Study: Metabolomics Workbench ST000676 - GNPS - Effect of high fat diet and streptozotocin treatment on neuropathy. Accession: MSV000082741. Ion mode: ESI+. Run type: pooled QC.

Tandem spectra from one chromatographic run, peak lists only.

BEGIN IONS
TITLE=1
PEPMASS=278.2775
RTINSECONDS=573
98.9760 13
149.0223 100
158.0125 34
205.0868 18
218.0689 5
END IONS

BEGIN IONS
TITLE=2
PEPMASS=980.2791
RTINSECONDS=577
147.0651 1
207.0319 1
221.0835 3
266.9980 1
281.0513 6
295.1026 1
341.0156 3
355.0673 8
369.1251 1
415.0365 2
429.0862 11
489.0549 1
503.1029 10
922.7208 1
963.2537 1
963.7267 5
980.2769 100
END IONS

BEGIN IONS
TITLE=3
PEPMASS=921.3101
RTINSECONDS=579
221.0845 12
281.0506 4
295.1026 7
369.1246 9
370.1194 7
574.4900 4
575.4978 5
576.4892 4
576.5187 5
603.5369 13
604.5366 13
729.6206 4
738.6362 4
764.6317 5
765.6346 3
885.7991 5
886.7944 5
921.3146 100
END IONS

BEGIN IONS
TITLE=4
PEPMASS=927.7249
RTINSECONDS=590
487.3777 2
656.4955 4
740.5923 7
741.5934 1
742.6031 2
768.6152 3
769.5896 10
771.6091 15
781.6321 2
782.6394 7
783.6326 2
785.5901 4
797.6245 3
813.6253 2
827.6402 10
853.7236 1
881.7191 10
927.7297 100
END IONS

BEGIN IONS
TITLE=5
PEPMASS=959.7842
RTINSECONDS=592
59.0630 3
608.4005 2
663.4476 2
664.4508 4
825.7006 2
864.5938 2
872.7114 14
874.7141 3
874.7445 1
899.6434 5
899.6930 15
900.6552 4
901.6713 1
901.7053 2
901.7374 5
901.7667 1
942.7605 2
959.7897 100
END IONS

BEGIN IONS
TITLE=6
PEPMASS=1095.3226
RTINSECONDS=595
428.3008 3
616.6136 4
618.6147 2
632.6099 4
634.6178 3
648.6448 4
649.6374 12
650.6223 6
651.6519 2
667.6285 7
849.6993 5
1060.8782 7
1060.9221 20
1076.9359 30
1077.9186 4
1077.9611 6
1078.9308 14
1095.3226 100
END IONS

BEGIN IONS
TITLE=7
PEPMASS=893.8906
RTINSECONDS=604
88.1136 37
89.0697 19
547.4677 27
549.4859 75
575.3757 13
576.3835 26
578.5283 23
621.4808 18
710.6288 15
816.6600 26
825.6957 100
828.6636 89
846.6722 14
858.6763 16
858.7179 85
876.6932 37
876.7664 29
876.7867 17
END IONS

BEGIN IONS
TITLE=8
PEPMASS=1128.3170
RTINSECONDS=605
207.0324 1
221.0837 3
266.9981 1
281.0499 4
295.1019 1
341.0157 2
355.0696 10
369.1211 1
415.0340 1
429.0887 11
503.1077 3
577.1219 1
651.1454 1
1111.2892 3
1128.3181 100
END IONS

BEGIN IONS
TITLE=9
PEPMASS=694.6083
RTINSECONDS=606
153.0885 6
265.2528 7
417.3355 7
457.3607 11
579.5321 100
676.6639 7
677.5739 11
677.5969 12
694.6087 86
END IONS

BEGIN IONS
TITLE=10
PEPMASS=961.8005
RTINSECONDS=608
59.0626 2
132.1030 2
662.5818 2
810.7098 2
874.7070 4
874.7405 3
876.7106 3
879.7044 2
879.7448 7
901.6404 2
901.6987 22
901.7543 4
902.6832 2
903.7429 9
917.7349 2
926.7888 5
944.8208 7
961.8113 100
END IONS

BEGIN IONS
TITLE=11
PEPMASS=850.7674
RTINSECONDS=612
549.4784 3
550.4846 5
551.4930 6
552.4984 5
553.5092 5
574.4907 3
575.4971 7
576.4989 13
577.5085 14
578.5141 7
579.5112 4
603.5220 2
604.5272 2
605.5340 2
799.6379 3
815.6529 4
833.7399 3
850.7690 100
END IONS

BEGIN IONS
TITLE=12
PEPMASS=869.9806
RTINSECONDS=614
184.0736 17
207.9971 28
548.4824 15
549.4724 34
549.5060 23
571.4755 100
573.4828 39
573.5015 8
573.5204 15
575.4944 23
575.5248 23
598.5109 24
599.4972 63
603.5568 32
782.5660 54
852.7038 38
853.7180 19
855.7462 75
END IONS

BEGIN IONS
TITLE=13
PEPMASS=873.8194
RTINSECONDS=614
261.2206 6
263.2361 7
313.2735 4
573.4858 45
574.4891 67
575.5003 75
576.5037 100
577.5171 25
578.5198 42
599.5012 60
600.5046 88
601.5176 30
602.5198 56
604.5355 7
838.7346 14
856.7448 89
870.9788 6
END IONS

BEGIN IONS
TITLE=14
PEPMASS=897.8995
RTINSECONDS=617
293.2257 4
311.2374 7
312.2399 5
313.2738 6
551.5018 64
552.5073 100
575.5018 9
576.5072 10
597.4904 5
599.5029 51
600.5065 9
601.5193 52
603.5366 13
623.5017 26
624.5043 72
625.5173 4
880.7436 29
881.7586 26
END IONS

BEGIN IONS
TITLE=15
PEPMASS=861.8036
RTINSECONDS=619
561.4889 43
562.4894 78
563.5025 52
564.5070 100
566.5261 10
573.4901 15
574.4915 27
575.5016 52
576.5087 91
578.5184 9
587.5017 41
588.5090 88
589.5232 19
590.5244 45
601.5203 21
602.5250 51
604.5403 17
844.7460 31
END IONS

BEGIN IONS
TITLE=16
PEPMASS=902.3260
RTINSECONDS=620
579.5257 3
580.5303 2
596.8524 4
597.8636 53
598.8739 4
601.5129 5
602.5173 6
603.5275 5
604.5339 5
613.8921 27
884.7773 2
885.7778 3
902.3250 100
END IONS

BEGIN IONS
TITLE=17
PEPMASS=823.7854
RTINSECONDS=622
523.4730 14
524.4764 24
549.4872 52
550.4913 100
551.5037 21
552.5064 42
577.5178 13
578.5228 30
END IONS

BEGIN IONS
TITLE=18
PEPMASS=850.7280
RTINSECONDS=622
549.4861 15
550.4909 40
551.4954 47
552.5060 41
553.5085 41
575.5030 34
576.5056 93
577.5086 100
578.5209 35
579.5238 39
604.5352 8
605.5407 10
833.7488 7
END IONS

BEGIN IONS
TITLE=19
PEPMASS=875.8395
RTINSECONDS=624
263.2369 10
264.2404 5
265.2518 6
313.2741 5
339.2894 5
573.4875 5
574.4903 9
575.5007 77
576.5043 99
577.5161 72
578.5191 87
601.5161 73
602.5203 100
603.5345 29
604.5345 47
840.7520 9
858.7616 56
872.9926 8
END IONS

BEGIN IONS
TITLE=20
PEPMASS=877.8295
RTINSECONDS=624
575.5023 15
576.5073 55
577.5108 97
578.5164 100
579.5253 68
580.5286 52
601.5172 10
602.5229 42
603.5266 85
604.5306 77
605.5407 16
606.5443 15
860.7712 28
END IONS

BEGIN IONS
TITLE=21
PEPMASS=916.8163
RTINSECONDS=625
611.8798 39
612.8849 100
613.8917 62
614.8941 7
916.8177 29
END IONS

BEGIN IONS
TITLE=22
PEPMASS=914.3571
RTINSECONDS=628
608.8588 8
609.8654 90
610.8725 100
611.8779 75
612.8834 46
613.8896 19
END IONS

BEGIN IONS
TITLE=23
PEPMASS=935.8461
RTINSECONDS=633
102.1278 100
103.0875 7
103.1300 11
END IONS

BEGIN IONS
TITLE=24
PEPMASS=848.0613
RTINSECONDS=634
548.4740 12
549.4985 38
550.4851 32
551.5140 42
551.5334 16
573.5038 6
574.4876 37
575.5025 100
576.4927 18
576.5170 18
577.5309 25
602.5149 20
603.5165 7
662.6102 20
760.5550 14
760.5971 16
830.7031 8
830.7723 13
END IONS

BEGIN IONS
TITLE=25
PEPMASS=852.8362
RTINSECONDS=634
550.4899 5
551.5021 21
552.5069 51
553.5102 50
577.5196 32
578.5228 91
579.5248 100
END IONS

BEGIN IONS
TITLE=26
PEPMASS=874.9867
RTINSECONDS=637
575.5046 100
577.5198 67
601.5194 78
603.5365 23
689.6437 12
857.7597 10
END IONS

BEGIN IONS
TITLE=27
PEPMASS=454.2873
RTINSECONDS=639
282.2827 4
313.2751 100
413.2643 34
END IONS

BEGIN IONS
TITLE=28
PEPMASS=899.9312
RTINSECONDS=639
339.2881 4
577.5032 5
578.5347 7
599.5059 41
600.5060 53
601.5217 84
602.5239 100
603.5356 32
864.7312 4
864.7834 4
882.7608 36
882.8102 7
883.7822 12
899.9434 8
END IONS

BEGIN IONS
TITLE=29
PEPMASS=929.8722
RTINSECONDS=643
580.5373 7
600.5064 7
601.5214 20
602.5236 41
603.5338 19
604.5374 38
605.5520 12
606.5537 24
627.5347 16
628.5374 34
629.5496 50
630.5540 100
631.5670 24
632.5698 48
655.5650 5
656.5701 12
894.7956 7
912.8094 54
END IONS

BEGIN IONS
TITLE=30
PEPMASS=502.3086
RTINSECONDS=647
88.1128 24
89.0616 2
102.1267 1
121.0628 3
133.0828 3
165.0885 4
171.1204 1
177.1123 2
209.1158 2
221.1352 2
271.1466 1
291.2271 5
339.2915 5
359.2106 6
361.2738 33
485.3496 30
502.3144 100
END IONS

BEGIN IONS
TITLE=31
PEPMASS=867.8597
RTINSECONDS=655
579.5341 73
580.5376 100
END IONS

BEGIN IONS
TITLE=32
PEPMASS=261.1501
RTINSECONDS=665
98.9754 100
99.9738 11
102.1297 5
114.0584 6
140.0013 12
141.0068 25
142.0327 31
159.0011 60
159.0358 7
159.9958 27
160.0341 20
201.0632 30
201.0834 7
219.1228 16
244.1702 16
END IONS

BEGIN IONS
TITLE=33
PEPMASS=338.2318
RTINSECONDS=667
59.0631 60
60.0668 6
60.0828 26
69.0717 3
85.0990 3
88.1118 3
88.1158 7
111.1196 3
121.1038 4
149.0210 9
186.0755 5
199.1451 5
246.1881 6
278.9358 6
279.1657 8
280.0921 3
321.2746 5
338.2290 100
END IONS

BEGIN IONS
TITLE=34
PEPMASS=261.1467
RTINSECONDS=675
98.9737 100
99.9759 28
140.0067 8
141.0062 25
142.0381 17
159.0042 4
160.0078 13
160.0319 9
160.9814 9
178.0629 9
201.0078 15
201.0629 25
220.0143 11
242.9835 28
244.1432 6
END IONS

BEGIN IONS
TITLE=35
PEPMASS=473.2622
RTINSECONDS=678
59.0627 13
88.1112 3
102.1290 1
226.9935 1
301.1363 3
357.1410 4
361.1846 2
378.9071 1
413.0380 3
413.1655 1
413.2663 20
414.2618 2
415.2740 2
473.2647 100
END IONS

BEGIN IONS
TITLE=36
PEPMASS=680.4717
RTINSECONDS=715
495.2654 15
551.3300 18
607.3902 26
663.4530 100
680.4804 22
END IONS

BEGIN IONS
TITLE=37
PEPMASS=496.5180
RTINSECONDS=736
408.4196 26
413.2624 5
414.2685 45
425.4409 3
478.2252 6
479.3912 3
479.4892 18
496.5195 100
END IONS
